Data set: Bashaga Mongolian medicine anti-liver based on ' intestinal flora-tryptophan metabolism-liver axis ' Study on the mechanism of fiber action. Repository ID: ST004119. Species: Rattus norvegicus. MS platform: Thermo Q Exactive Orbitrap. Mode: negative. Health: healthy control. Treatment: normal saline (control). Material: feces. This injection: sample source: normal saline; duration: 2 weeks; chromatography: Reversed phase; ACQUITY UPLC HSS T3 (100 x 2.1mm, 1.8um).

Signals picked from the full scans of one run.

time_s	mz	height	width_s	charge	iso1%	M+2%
152	231.0984	1.1e5	13	-	-	-
152	215.0558	1.0e5	27	-	-	-
152	244.0825	1.0e5	21	-	-	-
152	217.0173	1.0e5	21	-	-	-
152	274.1410	1.0e5	8	-	-	-
152	333.0291	1.0e5	29	-	-	-
152	325.1143	9.9e4	12	-	-	-
152	415.1721	9.4e4	21	-	-	-
152	322.0604	9.0e4	19	-	-	-
152	332.1463	8.9e4	14	-	-	-
152	210.0768	8.9e4	15	-	-	-
152	189.0398	8.7e4	23	-	-	-
152	287.1251	8.7e4	19	-	-	-
152	373.1729	8.4e4	21	-	-	-
152	265.1196	7.9e4	15	-	-	-
152	235.0820	7.9e4	16	-	-	-
152	277.0391	7.6e4	36	-	-	-
152	284.1254	7.6e4	21	-	-	-
152	336.0761	7.5e4	19	-	-	-
152	219.0507	7.4e4	14	-	-	-
152	130.0499	7.4e4	10	-	-	-
152	317.0992	7.2e4	12	-	-	-
152	243.1348	7.1e4	14	-	-	-
152	280.0499	6.9e4	8	-	-	-
152	231.0508	6.8e4	15	-	-	-
152	261.0619	6.3e4	23	-	-	-
152	253.0830	6.3e4	8	-	-	-
152	374.1570	6.2e4	11	-	-	-
152	309.0288	6.1e4	10	-	-	-
152	214.0353	5.9e4	10	-	-	-
152	274.0572	5.7e4	8	-	-	-
152	302.0885	5.6e4	21	-	-	-
152	187.0242	5.3e4	10	-	-	-
152	285.0731	5.2e4	15	-	-	-
152	299.0887	5.0e4	8	-	-	-
152	244.0463	4.9e4	10	-	-	-
152	125.0233	4.3e4	28	-	-	-
154	379.1070	4.7e5	11	1	11	-
154	108.0443	3.6e5	8	-	-	-
154	267.0737	3.6e5	8	-	-	-
154	221.0122	2.9e5	10	-	-	-
154	264.9686	2.8e5	13	-	-	-
154	205.0713	2.5e5	8	-	-	-
154	281.9712	2.4e5	8	-	-	-
154	174.0764	2.0e5	13	-	-	-
154	144.0657	1.9e5	15	-	-	-
154	207.0770	1.9e5	6	-	-	-
154	276.0182	1.8e5	16	-	-	-
154	291.9957	1.7e5	17	-	-	-
154	316.1516	1.7e5	17	-	-	-
154	249.0978	1.6e5	9	-	-	-
154	262.0934	1.6e5	13	-	-	-
154	417.0976	1.6e5	11	-	-	-
154	492.1838	1.6e5	9	-	-	-
154	230.0305	1.5e5	6	-	-	-
154	278.0342	1.5e5	19	-	-	-
154	285.1094	1.5e5	11	-	-	-
154	346.1621	1.4e5	13	-	-	-
154	273.0731	1.4e5	13	-	-	-
154	233.0665	1.3e5	10	-	-	-
154	247.0823	1.3e5	11	-	-	-
154	339.0759	1.3e5	13	-	-	-
154	210.0880	1.3e5	13	-	-	-
154	215.1033	1.2e5	19	-	-	-
154	267.0546	1.2e5	19	-	-	-
154	209.0122	1.1e5	14	-	-	-
154	239.0595	1.1e5	8	-	-	-
154	306.1196	1.1e5	8	-	-	-
154	173.0923	1.0e5	14	-	-	-
154	293.0340	1.0e5	15	-	-	-
154	308.0448	9.1e4	16	-	-	-
154	306.0656	9.0e4	19	-	-	-
154	276.1091	8.7e4	21	-	-	-
154	185.0449	8.5e4	11	-	-	-
154	290.0344	8.4e4	23	-	-	-
154	209.0487	8.4e4	8	-	-	-
154	283.1301	8.1e4	17	-	-	-
154	208.0611	8.0e4	28	-	-	-
154	199.0718	7.9e4	13	-	-	-
154	335.0644	7.6e4	8	-	-	-
154	313.1046	7.5e4	19	-	-	-
154	234.0440	7.4e4	15	-	-	-
154	283.0500	7.2e4	13	-	-	-
154	281.1143	6.8e4	44	-	-	-
154	307.0498	6.7e4	19	-	-	-
154	377.1025	6.7e4	11	-	-	-
154	289.1043	6.6e4	15	-	-	-
154	315.1200	6.4e4	21	-	-	-
154	257.0668	6.4e4	17	-	-	-
154	212.1037	6.3e4	13	-	-	-
154	331.1149	6.2e4	15	-	-	-
154	478.1805	6.0e4	9	-	-	-
154	225.0513	5.9e4	13	-	-	-
154	294.0652	5.8e4	13	-	-	-
154	327.1200	5.8e4	15	-	-	-
154	197.0562	5.1e4	17	-	-	-
156	273.1095	4.1e5	13	-	-	-
156	186.0765	4.0e5	11	-	-	-
156	255.0987	2.9e5	11	-	-	-
156	303.1199	2.4e5	19	-	-	-
156	262.0393	2.3e5	15	-	-	-
156	277.0865	2.2e5	11	-	-	-
156	196.0246	2.1e5	9	-	-	-
156	264.0550	1.6e5	9	-	-	-
156	214.0717	1.5e5	23	-	-	-
156	191.0919	1.2e5	11	-	-	-
156	212.0561	1.1e5	29	-	-	-
156	237.0438	8.8e4	23	-	-	-
156	270.0620	8.6e4	17	-	-	-
156	292.0501	7.4e4	25	-	-	-
156	333.0762	6.6e4	21	-	-	-
156	369.1315	6.4e4	17	-	-	-
156	326.1359	6.4e4	21	-	-	-
156	323.1712	6.4e4	11	-	-	-
156	237.0616	4.7e4	36	-	-	-
158	184.0609	4.3e5	13	-	-	-
158	287.0888	2.4e5	11	-	-	-
158	220.0283	2.1e5	15	-	-	-
158	215.1398	2.0e5	11	-	-	-
158	233.0124	1.7e5	15	-	-	-
158	286.0028	1.4e5	17	-	-	-
158	229.0351	1.3e5	13	-	-	-
158	235.1185	1.2e5	9	-	-	-
158	211.0720	1.1e5	15	-	-	-
158	288.0550	1.1e5	9	-	-	-
158	298.0605	1.1e5	11	-	-	-
158	477.1750	1.0e5	11	-	-	-
158	316.1878	1.0e5	9	-	-	-
158	201.0400	8.3e4	23	-	-	-
158	245.0668	7.6e4	19	-	-	-
158	288.0728	7.3e4	17	-	-	-
158	347.1463	7.3e4	21	-	-	-
158	239.0673	7.2e4	23	-	-	-
158	138.0187	7.0e4	25	-	-	-
158	387.1413	6.9e4	13	-	-	-
158	289.0865	6.9e4	15	-	-	-
158	286.1775	6.6e4	11	-	-	-
158	304.1042	6.5e4	17	-	-	-
158	315.1455	6.5e4	9	-	-	-
158	248.1140	6.4e4	17	-	-	-
158	155.0341	5.4e4	15	-	-	-
158	315.0839	5.1e4	9	-	-	-
160	202.0716	4.5e5	21	-	-	-
160	173.0812	4.5e5	19	-	-	-
160	243.0509	1.5e5	13	-	-	-
160	344.1828	1.5e5	15	-	-	-
160	242.0669	1.4e5	21	-	-	-
160	171.0655	1.2e5	13	-	-	-
160	317.1355	1.1e5	17	-	-	-
160	221.0488	9.3e4	23	-	-	-
160	288.1567	9.1e4	23	-	-	-
160	255.9922	7.9e4	11	-	-	-
160	239.0363	6.8e4	9	-	-	-
160	337.0601	6.0e4	15	-	-	-
160	229.1193	5.2e4	15	-	-	-
160	267.1353	4.5e4	11	-	-	-
160	347.0915	4.3e4	13	-	-	-
162	230.9600	4.7e5	9	-	-	-
162	246.0985	4.1e5	11	-	-	-
162	188.0922	2.6e5	17	-	-	-
162	215.0018	2.4e5	13	-	-	-
162	357.0795	2.1e5	9	-	-	-
162	271.0938	1.9e5	11	-	-	-
162	295.0859	1.9e5	11	-	-	-
162	358.1988	1.9e5	15	-	-	-
162	284.0601	1.4e5	11	-	-	-
162	230.1032	1.3e5	13	-	-	-
162	193.0171	1.3e5	23	-	-	-
162	293.1147	1.2e5	9	-	-	-
162	218.0126	1.1e5	11	-	-	-
162	228.0511	1.0e5	21	-	-	-
162	294.1196	1.0e5	11	-	-	-
162	275.9577	9.8e4	9	-	-	-
162	752.2727	9.8e4	9	-	-	-
162	645.1131	9.8e4	9	-	-	-
162	329.1357	9.2e4	19	-	-	-
162	143.0340	8.4e4	23	-	-	-
162	219.0871	8.2e4	19	-	-	-
162	353.1363	7.9e4	15	-	-	-
162	374.0186	7.6e4	19	-	-	-
162	179.0377	7.4e4	11	-	-	-
162	225.0878	7.4e4	38	-	-	-
162	244.1192	7.1e4	40	-	-	-
162	223.0646	6.9e4	9	-	-	-
162	282.1097	5.4e4	9	-	-	-
162	207.9183	4.4e4	24	-	-	-
164	258.0985	3.0e5	11	-	-	-
164	258.1461	2.8e5	11	-	-	-
164	162.0188	2.6e5	11	-	-	-
164	173.0448	2.2e5	19	-	-	-
164	244.1304	1.9e5	9	-	-	-
164	269.1146	1.9e5	13	-	-	-
164	217.1191	1.8e5	9	-	-	-
164	289.0503	1.7e5	9	-	-	-
164	334.1413	1.6e5	9	-	-	-
164	164.0709	1.6e5	9	-	-	-
164	251.0597	1.5e5	19	-	-	-
164	299.1251	1.5e5	11	-	-	-
164	175.0605	1.3e5	13	-	-	-
164	178.0503	1.2e5	15	-	-	-
164	226.0719	1.2e5	21	-	-	-
164	213.9571	1.2e5	9	-	-	-
164	325.9612	1.0e5	9	-	-	-
164	213.0878	9.1e4	11	-	-	-
164	229.0828	9.1e4	9	-	-	-
164	256.0828	7.5e4	36	-	-	-
164	328.0525	7.0e4	15	-	-	-
164	290.1248	6.7e4	9	-	-	-
164	259.0285	6.2e4	11	-	-	-
164	363.0873	6.0e4	13	-	-	-
164	297.1095	6.0e4	21	-	-	-
164	288.1092	5.7e4	19	-	-	-
164	286.0934	5.7e4	21	-	-	-
164	276.0550	5.7e4	35	-	-	-
164	169.0499	5.5e4	28	-	-	-
164	375.0757	5.0e4	11	-	-	-
164	309.0655	4.9e4	17	-	-	-
164	349.1872	4.3e4	15	-	-	-
164	171.0292	3.5e4	17	-	-	-
166	318.0289	4.8e5	11	-	-	-
166	275.1140	4.3e5	17	-	-	-
166	305.1609	4.1e5	21	1	13	-
166	201.1239	2.8e5	8	-	-	-
166	299.0809	2.7e5	11	-	-	-
166	231.1349	2.7e5	15	-	-	-
166	187.1082	2.6e5	11	-	-	-
166	281.0993	2.4e5	8	-	-	-
166	305.0703	1.8e5	32	-	-	-
166	277.1295	1.7e5	17	-	-	-
166	431.0944	1.5e5	8	-	-	-
166	307.1766	1.4e5	11	-	-	-
166	253.1194	1.3e5	15	-	-	-
166	230.0127	1.2e5	13	-	-	-
166	249.0440	1.1e5	23	-	-	-
166	158.0814	1.0e5	15	-	-	-
166	197.0449	9.9e4	19	-	-	-
166	315.0655	9.4e4	17	-	-	-
166	363.0761	9.0e4	13	-	-	-
166	217.0715	8.0e4	24	-	-	-
166	387.1888	7.7e4	15	-	-	-
166	314.1250	7.5e4	13	-	-	-
166	319.0495	7.0e4	19	-	-	-
166	408.1778	7.0e4	13	-	-	-
166	315.1677	5.8e4	15	-	-	-
166	301.0499	5.5e4	13	-	-	-
166	263.1502	5.4e4	11	-	-	-
166	272.1144	5.3e4	24	-	-	-
166	365.0909	4.9e4	19	-	-	-
166	322.1410	4.5e4	11	-	-	-
169	189.0762	4.7e5	8	-	-	-
169	368.0991	3.4e5	13	-	-	-
169	273.1347	3.2e5	8	-	-	-
169	215.0380	2.7e5	9	-	-	-
169	227.1399	2.4e5	11	-	-	-
169	214.1081	2.1e5	17	-	-	-
169	176.0346	1.8e5	21	-	-	-
169	216.0875	1.7e5	17	-	-	-
169	200.0923	1.6e5	13	-	-	-
169	372.2141	1.4e5	9	-	-	-
169	273.0984	1.4e5	21	-	-	-
169	293.1511	1.4e5	17	-	-	-
169	302.1724	1.3e5	11	-	-	-
169	187.0970	1.3e5	19	-	-	-
169	202.1080	1.3e5	13	-	-	-
169	279.0547	1.2e5	32	-	-	-
169	229.0174	1.1e5	11	-	-	-
169	317.1248	9.9e4	17	-	-	-
169	272.1620	8.9e4	8	-	-	-
169	251.1039	8.8e4	19	-	-	-
169	338.0890	7.8e4	26	-	-	-
169	280.0827	7.6e4	13	-	-	-
169	331.1514	7.6e4	31	-	-	-
169	191.0377	6.7e4	8	-	-	-
169	212.0432	5.7e4	9	-	-	-
169	317.0339	5.5e4	24	-	-	-
169	232.0906	5.2e4	11	-	-	-
169	367.1067	5.1e4	8	-	-	-
169	252.0877	5.0e4	19	-	-	-
169	290.1152	4.4e4	11	-	-	-
169	316.0501	3.9e4	15	-	-	-
171	259.1300	4.9e5	13	-	-	-
171	124.0393	3.5e5	13	-	-	-
171	261.0077	2.6e5	11	-	-	-
171	343.0607	2.1e5	9	-	-	-
171	240.0513	1.8e5	13	-	-	-
171	311.1252	1.8e5	11	-	-	-
171	166.0502	1.6e5	13	-	-	-
171	395.1712	1.3e5	9	-	-	-
171	265.0755	1.3e5	23	-	-	-
171	205.0614	1.2e5	9	-	-	-
171	269.0782	1.2e5	11	-	-	-
171	201.0223	1.1e5	11	-	-	-
171	319.1402	9.3e4	21	-	-	-
171	159.0304	8.9e4	13	-	-	-
171	221.0930	8.7e4	11	-	-	-
171	228.0875	8.5e4	19	-	-	-
171	224.0562	8.4e4	38	-	-	-
171	222.0769	8.2e4	19	-	-	-
171	246.0443	7.3e4	21	-	-	-
171	443.2288	6.9e4	17	-	-	-
171	355.1991	6.5e4	9	-	-	-
171	273.1458	6.4e4	13	-	-	-
171	268.0829	5.6e4	32	-	-	-
171	312.1092	5.2e4	15	-	-	-
171	291.0549	4.6e4	21	-	-	-
171	337.1410	4.2e4	19	-	-	-
171	179.9357	3.7e4	24	-	-	-
171	224.9212	3.2e4	19	-	-	-
173	263.0597	4.8e5	17	-	-	-
173	267.0911	3.8e5	9	-	-	-
173	284.1142	3.7e5	9	-	-	-
173	219.1235	2.8e5	15	-	-	-
173	285.0553	2.3e5	9	-	-	-
173	321.0652	1.9e5	15	-	-	-
173	293.0705	1.8e5	13	-	-	-
173	297.0659	1.5e5	13	-	-	-
173	365.1366	1.5e5	11	-	-	-
173	229.0715	1.3e5	28	-	-	-
173	238.0720	1.2e5	19	-	-	-
173	202.0177	1.2e5	13	-	-	-
173	397.2234	1.2e5	9	-	-	-
173	247.1187	1.1e5	15	-	-	-
173	179.0343	1.0e5	13	-	-	-
173	309.1461	9.2e4	11	-	-	-
173	310.0937	8.4e4	17	-	-	-
173	284.1619	6.3e4	11	-	-	-
173	290.0709	6.0e4	17	-	-	-
173	287.0599	6.0e4	21	-	-	-
173	342.1671	4.8e4	28	-	-	-
173	292.0834	4.7e4	15	-	-	-
175	115.0390	3.1e5	9	-	-	-
175	383.0920	2.9e5	15	-	-	-
175	254.0672	2.9e5	11	-	-	-
175	198.0767	1.9e5	21	-	-	-
175	283.0938	1.6e5	11	-	-	-
175	282.0444	1.2e5	9	-	-	-
175	174.0223	1.1e5	9	-	-	-
175	379.1409	1.1e5	11	-	-	-
175	210.0404	1.1e5	9	-	-	-
175	215.0493	1.1e5	13	-	-	-
175	326.2087	1.0e5	11	-	-	-
175	519.1443	1.0e5	17	-	-	-
175	181.0711	9.2e4	42	-	-	-
175	395.0444	8.6e4	11	-	-	-
175	242.1034	7.5e4	28	-	-	-
175	361.1622	7.0e4	15	-	-	-
175	393.1209	6.0e4	28	-	-	-
175	329.0281	5.8e4	9	-	-	-
175	335.1257	5.7e4	34	-	-	-
175	256.1192	5.0e4	13	-	-	-
175	271.0827	4.1e4	28	-	-	-
175	113.9251	4.0e4	32	-	-	-
175	311.0890	3.5e4	21	-	-	-
177	321.1015	5.0e5	15	1	23	-
177	276.0992	3.9e5	9	-	-	-
177	175.0969	3.4e5	9	-	-	-
177	187.0606	3.4e5	19	-	-	-
177	263.0676	3.2e5	9	-	-	-
177	203.0921	3.1e5	13	-	-	-
177	232.1090	2.7e5	9	-	-	-
177	341.0626	2.6e5	9	-	-	-
177	225.0766	1.8e5	13	-	-	-
177	332.0781	1.5e5	13	-	-	-
177	356.0474	1.4e5	15	-	-	-
177	230.9967	1.4e5	11	-	-	-
177	153.0185	1.2e5	11	-	-	-
177	352.1042	1.2e5	13	-	-	-
177	350.0886	1.2e5	11	-	-	-
177	245.1030	1.1e5	19	-	-	-
177	243.8993	7.5e4	19	-	-	-
177	486.2568	7.4e4	11	-	-	-
177	329.0812	5.8e4	13	-	-	-
177	327.1202	5.4e4	13	-	-	-
177	146.0238	4.9e4	19	-	-	-
177	324.1092	4.8e4	13	-	-	-
179	264.0879	2.5e5	11	-	-	-
179	123.0440	2.3e5	11	-	-	-
179	167.0342	1.5e5	15	-	-	-
179	163.0393	1.3e5	6	-	-	-
179	348.1232	1.1e5	8	-	-	-
179	261.1245	1.0e5	9	-	-	-
179	224.0197	7.1e4	9	-	-	-
179	266.1037	6.9e4	8	-	-	-
179	335.2078	6.5e4	13	-	-	-
179	212.0925	5.4e4	34	-	-	-
179	169.0863	4.5e4	17	-	-	-
182	536.2074	4.7e5	11	-	-	-
182	243.1713	4.7e5	11	-	-	-
182	469.0811	4.4e5	11	-	-	-
182	161.0811	3.0e5	11	-	-	-
182	277.0753	2.2e5	13	-	-	-
182	295.0495	2.2e5	11	-	-	-
182	472.2768	1.6e5	8	-	-	-
182	347.0805	1.3e5	17	-	-	-
182	325.0962	1.1e5	26	-	-	-
182	227.1035	9.4e4	9	-	-	-
182	317.0701	6.1e4	19	-	-	-
182	389.0903	5.7e4	17	-	-	-
184	176.0344	4.6e5	13	-	-	-
184	287.9607	4.3e5	8	-	-	-
